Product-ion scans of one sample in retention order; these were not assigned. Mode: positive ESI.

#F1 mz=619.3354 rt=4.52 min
mz[289.9414]=5
mz[331.9527]=7
mz[351.9610]=8
mz[353.9551]=5
mz[393.9702]=19
mz[413.9763]=13
mz[415.9709]=14
mz[455.9878]=16
mz[457.9840]=4
mz[475.9932]=23
mz[477.9889]=35
mz[540.0065]=100
mz[541.0071]=8
mz[558.0167]=36

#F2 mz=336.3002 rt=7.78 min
mz[126.0657]=16
mz[139.0732]=26
mz[266.2819]=10
mz[308.3069]=6
mz[336.3000]=100

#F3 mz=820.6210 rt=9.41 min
mz[146.9806]=8
mz[184.0730]=100
mz[185.0760]=6
mz[613.5561]=4
mz[635.5381]=5
mz[759.5306]=20
mz[760.5329]=11
mz[761.5388]=3
mz[818.6035]=18
mz[820.6191]=10

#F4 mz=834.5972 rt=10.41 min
mz[146.9813]=29
mz[184.0732]=100
mz[185.0771]=7
mz[629.5480]=9
mz[630.5491]=4
mz[651.5322]=22
mz[652.5372]=17
mz[653.5429]=5
mz[766.5775]=7
mz[775.5264]=26
mz[776.5359]=14
mz[776.5856]=10
mz[777.5375]=5
mz[834.6019]=44

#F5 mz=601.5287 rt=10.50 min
mz[601.5291]=100

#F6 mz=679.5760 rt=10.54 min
mz[679.5754]=100

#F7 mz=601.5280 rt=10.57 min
mz[557.4925]=3
mz[601.5276]=100

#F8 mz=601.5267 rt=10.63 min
mz[557.4994]=4
mz[599.4954]=4
mz[601.5297]=100

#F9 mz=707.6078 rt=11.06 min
mz[184.0703]=1
mz[705.5941]=1
mz[707.6069]=100

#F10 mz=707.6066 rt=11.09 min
mz[184.0711]=1
mz[705.4891]=1
mz[705.5881]=7
mz[707.6066]=100

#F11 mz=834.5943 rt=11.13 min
mz[146.9812]=55
mz[184.0741]=45
mz[629.5562]=15
mz[630.5555]=8
mz[651.5332]=43
mz[652.5385]=13
mz[652.5929]=6
mz[707.5010]=11
mz[708.5013]=7
mz[766.5732]=13
mz[767.5663]=6
mz[775.5243]=43
mz[776.5255]=22
mz[834.6010]=100

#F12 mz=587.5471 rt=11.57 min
mz[585.4489]=11
mz[587.5490]=100

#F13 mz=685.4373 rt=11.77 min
mz[685.4365]=100

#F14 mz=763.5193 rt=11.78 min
mz[98.0690]=3
mz[101.0709]=100
mz[102.0748]=6
mz[146.9805]=22
mz[184.0730]=51
mz[185.0752]=4
mz[279.2682]=7
mz[561.5330]=5
mz[583.5021]=3
mz[607.3851]=3
mz[707.4986]=31
mz[708.5034]=11
mz[709.5092]=3
mz[760.5910]=3

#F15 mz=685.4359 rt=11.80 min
mz[685.4365]=100

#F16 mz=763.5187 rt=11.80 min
mz[98.0717]=3
mz[101.0707]=100
mz[102.0740]=5
mz[146.9814]=16
mz[184.0730]=40
mz[185.0757]=3
mz[279.2673]=5
mz[561.5244]=5
mz[583.5048]=3
mz[707.4984]=23
mz[708.5013]=10
mz[760.5925]=4

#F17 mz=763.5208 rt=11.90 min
mz[86.0971]=4
mz[101.0709]=25
mz[125.0023]=4
mz[146.9812]=42
mz[184.0734]=100
mz[185.0749]=7
mz[279.2686]=13
mz[280.2753]=5
mz[561.5256]=10
mz[562.5226]=4
mz[707.5002]=68
mz[708.5073]=28
mz[760.5966]=6
mz[761.5877]=5

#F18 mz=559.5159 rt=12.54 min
mz[557.3953]=4
mz[559.5170]=100

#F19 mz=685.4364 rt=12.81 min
mz[683.6309]=3
mz[685.4377]=100

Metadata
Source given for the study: food metagenome
Acquired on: maXis
Sample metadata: extract: ethanol-water (19:1); method: C18 reverse phase UHPLC, maXis Impact HD, ESI positive, LC-MS/MS; material: Prosciutto San Daniele Reserva
Data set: GFOP - Food - Italy - Italy plate1
